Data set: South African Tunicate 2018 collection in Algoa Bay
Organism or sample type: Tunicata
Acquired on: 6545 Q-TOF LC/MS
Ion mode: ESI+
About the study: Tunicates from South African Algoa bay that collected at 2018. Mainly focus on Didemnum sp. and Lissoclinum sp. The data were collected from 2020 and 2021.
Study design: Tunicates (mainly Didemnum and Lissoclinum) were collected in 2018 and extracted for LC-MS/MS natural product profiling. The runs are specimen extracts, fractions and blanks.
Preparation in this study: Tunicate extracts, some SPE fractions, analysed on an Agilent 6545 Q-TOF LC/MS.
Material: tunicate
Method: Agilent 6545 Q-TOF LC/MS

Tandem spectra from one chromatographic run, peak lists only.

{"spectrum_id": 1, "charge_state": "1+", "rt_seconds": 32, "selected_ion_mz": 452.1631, "peakList": [[81.0347, 103], [86.0976, 200], [104.1081, 261], [146.9816, 80], [178.0863, 71], [184.0732, 226], [197.0807, 89], [269.0995, 432], [393.0919, 1000], [452.1644, 279]]}

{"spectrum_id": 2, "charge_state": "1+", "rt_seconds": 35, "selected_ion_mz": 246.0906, "peakList": [[85.0648, 63], [141.0479, 237], [144.0476, 118], [144.1382, 1000], [169.0667, 458], [188.0375, 84], [205.0641, 198], [213.0565, 79], [214.0643, 281], [246.0900, 200]]}

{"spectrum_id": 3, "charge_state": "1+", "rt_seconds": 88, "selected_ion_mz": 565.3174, "peakList": [[141.0479, 150], [153.0482, 20], [170.0748, 38], [238.0645, 51], [282.0542, 1000], [420.1581, 120], [427.2133, 47], [565.3163, 152]]}

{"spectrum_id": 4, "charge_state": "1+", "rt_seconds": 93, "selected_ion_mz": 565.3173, "peakList": [[141.0479, 144], [170.0742, 32], [238.0649, 43], [282.0540, 1000], [420.1586, 110], [427.2126, 30], [565.3160, 123]]}

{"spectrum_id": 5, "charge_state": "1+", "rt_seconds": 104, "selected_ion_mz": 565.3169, "peakList": [[141.0480, 171], [153.0478, 21], [170.0750, 37], [238.0642, 38], [282.0542, 1000], [420.1583, 124], [427.2106, 40], [565.3174, 147]]}

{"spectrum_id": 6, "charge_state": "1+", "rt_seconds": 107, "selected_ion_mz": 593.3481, "peakList": [[141.0480, 780], [166.1338, 153], [198.1055, 170], [266.0955, 382], [359.1413, 136], [360.2102, 330], [403.1332, 151], [404.2000, 575], [448.1895, 1000], [593.3503, 504]]}

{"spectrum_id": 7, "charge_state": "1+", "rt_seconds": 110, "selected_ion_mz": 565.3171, "peakList": [[141.0481, 148], [170.0747, 35], [238.0640, 34], [282.0543, 1000], [394.1790, 24], [420.1584, 125], [427.2122, 35], [565.3173, 124]]}

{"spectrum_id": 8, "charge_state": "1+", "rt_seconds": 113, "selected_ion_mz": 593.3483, "peakList": [[141.0480, 705], [166.1339, 136], [195.0585, 120], [198.1057, 174], [266.0956, 295], [360.2107, 293], [403.1322, 178], [404.2003, 490], [448.1900, 1000], [593.3492, 406]]}

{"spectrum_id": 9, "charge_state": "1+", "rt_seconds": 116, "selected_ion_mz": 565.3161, "peakList": [[141.0479, 153], [170.0743, 32], [238.0639, 40], [282.0542, 1000], [420.1590, 138], [427.2118, 30], [565.3165, 147]]}

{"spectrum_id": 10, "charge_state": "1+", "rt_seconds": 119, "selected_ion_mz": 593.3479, "peakList": [[124.0994, 102], [141.0479, 697], [166.1338, 128], [198.1057, 189], [266.0958, 340], [360.2101, 281], [403.1317, 164], [404.1998, 487], [448.1897, 1000], [593.3484, 393]]}

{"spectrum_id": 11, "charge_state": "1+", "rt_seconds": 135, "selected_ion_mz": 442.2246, "peakList": [[81.0336, 96], [86.0965, 129], [104.1070, 45], [125.0000, 45], [149.0961, 31], [159.0803, 22], [177.0911, 32], [184.0733, 1000], [251.1278, 328], [442.2205, 53]]}

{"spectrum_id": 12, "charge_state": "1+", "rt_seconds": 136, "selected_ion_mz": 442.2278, "peakList": [[81.0336, 175], [86.0965, 120], [104.1071, 48], [124.9997, 55], [131.0856, 33], [149.0961, 59], [159.0805, 54], [177.0909, 60], [184.0733, 1000], [251.1278, 671]]}

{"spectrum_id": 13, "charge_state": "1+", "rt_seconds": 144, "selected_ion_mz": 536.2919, "peakList": [[86.0965, 35], [104.1070, 37], [141.0480, 1000], [184.0733, 175], [209.0382, 42], [303.1524, 96], [347.1423, 289], [352.2597, 32], [391.1319, 27], [492.3008, 58]]}

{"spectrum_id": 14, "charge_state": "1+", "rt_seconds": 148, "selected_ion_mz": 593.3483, "peakList": [[141.0479, 152], [170.0744, 34], [184.0732, 38], [238.0644, 42], [282.0542, 1000], [404.2003, 22], [427.2114, 40], [448.1901, 134], [593.3475, 150]]}

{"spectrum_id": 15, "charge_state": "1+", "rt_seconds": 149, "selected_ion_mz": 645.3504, "peakList": [[86.0965, 109], [173.1285, 595], [184.0733, 224], [199.1078, 54], [201.1232, 421], [217.1183, 1000], [316.1503, 741], [330.2027, 51], [401.2388, 98], [429.2343, 123]]}

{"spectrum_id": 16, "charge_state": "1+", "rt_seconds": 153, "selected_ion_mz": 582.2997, "peakList": [[86.0965, 102], [104.1070, 45], [124.9998, 45], [141.0479, 35], [142.0558, 26], [155.0637, 46], [184.0732, 1000], [199.0535, 47], [216.0801, 270]]}

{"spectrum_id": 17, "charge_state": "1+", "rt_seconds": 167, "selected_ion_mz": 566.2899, "peakList": [[86.0965, 24], [141.0480, 118], [142.0560, 89], [155.0637, 133], [170.0746, 56], [184.0733, 178], [199.0535, 144], [216.0803, 1000], [218.0752, 23], [566.2893, 166]]}

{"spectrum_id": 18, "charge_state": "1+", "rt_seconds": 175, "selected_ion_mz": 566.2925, "peakList": [[86.0965, 99], [104.1069, 33], [124.9997, 43], [141.0479, 33], [155.0636, 28], [184.0732, 1000], [199.0534, 27], [216.0801, 202], [548.2975, 21], [566.2881, 138]]}

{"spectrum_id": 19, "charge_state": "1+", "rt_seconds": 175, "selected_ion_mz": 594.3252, "peakList": [[141.0480, 325], [142.0558, 59], [143.0638, 49], [155.0637, 1000], [184.0733, 319], [199.0534, 701], [200.1215, 82], [216.0800, 69], [244.1114, 819], [594.3232, 232]]}

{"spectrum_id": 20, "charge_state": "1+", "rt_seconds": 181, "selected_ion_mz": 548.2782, "peakList": [[107.0856, 42], [141.0479, 44], [142.0559, 77], [155.0637, 121], [170.0746, 55], [184.0733, 64], [184.1696, 44], [199.0535, 127], [216.0803, 1000], [548.2790, 66]]}

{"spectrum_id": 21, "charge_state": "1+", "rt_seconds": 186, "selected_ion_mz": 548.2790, "peakList": [[112.1121, 54], [141.0480, 119], [142.0559, 101], [155.0637, 139], [170.0746, 66], [184.0733, 210], [184.1696, 64], [199.0534, 135], [216.0802, 1000], [548.2786, 144]]}

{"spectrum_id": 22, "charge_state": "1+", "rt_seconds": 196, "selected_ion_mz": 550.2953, "peakList": [[86.0965, 40], [104.1069, 22], [141.0479, 80], [142.0559, 70], [155.0636, 109], [170.0745, 48], [184.0732, 371], [199.0534, 115], [216.0801, 1000], [550.2947, 100]]}

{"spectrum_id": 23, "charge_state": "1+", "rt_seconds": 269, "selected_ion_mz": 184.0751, "peakList": [[86.0965, 417], [98.9842, 18], [104.1070, 11], [124.9997, 286], [184.0732, 1000]]}

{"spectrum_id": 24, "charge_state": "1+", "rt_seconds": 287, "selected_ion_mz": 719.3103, "peakList": [[97.0283, 1000], [184.0731, 56], [194.9992, 50], [237.0100, 544], [311.0472, 22], [329.0573, 301], [391.0135, 95], [701.2972, 63], [719.3102, 403]]}

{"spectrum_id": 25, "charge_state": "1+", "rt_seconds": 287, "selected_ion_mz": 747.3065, "peakList": [[81.0700, 25], [95.0854, 37], [97.0283, 601], [184.0727, 57], [194.9990, 37], [237.0100, 475], [329.0572, 125], [339.2890, 127], [391.0127, 183], [409.0235, 1000]]}

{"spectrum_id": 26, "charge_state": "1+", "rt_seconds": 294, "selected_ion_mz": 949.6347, "peakList": [[81.0700, 40], [198.0524, 48], [216.0630, 147], [266.2841, 362], [284.2945, 190], [339.2892, 1000], [364.2607, 73], [420.2868, 102], [438.2975, 415], [480.3055, 44]]}

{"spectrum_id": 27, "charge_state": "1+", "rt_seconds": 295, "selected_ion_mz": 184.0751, "peakList": [[86.0964, 410], [98.9839, 11], [104.1066, 13], [124.9997, 276], [184.0731, 1000]]}

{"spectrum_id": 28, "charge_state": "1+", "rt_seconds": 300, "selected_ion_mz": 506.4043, "peakList": [[86.0964, 32], [104.1068, 1000], [132.1017, 177], [506.4044, 892]]}

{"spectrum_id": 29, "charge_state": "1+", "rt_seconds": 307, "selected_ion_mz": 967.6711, "peakList": [[84.0807, 27], [184.0730, 84], [198.0523, 93], [216.0630, 300], [280.2996, 837], [298.3100, 410], [378.2766, 71], [434.3026, 257], [452.3129, 1000], [688.5621, 89]]}

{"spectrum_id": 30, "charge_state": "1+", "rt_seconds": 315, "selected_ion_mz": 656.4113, "peakList": [[79.0543, 59], [109.0646, 39], [129.0544, 54], [137.0595, 240], [184.0731, 116], [211.0962, 1000], [266.2838, 32], [352.1155, 48], [364.2609, 115]]}
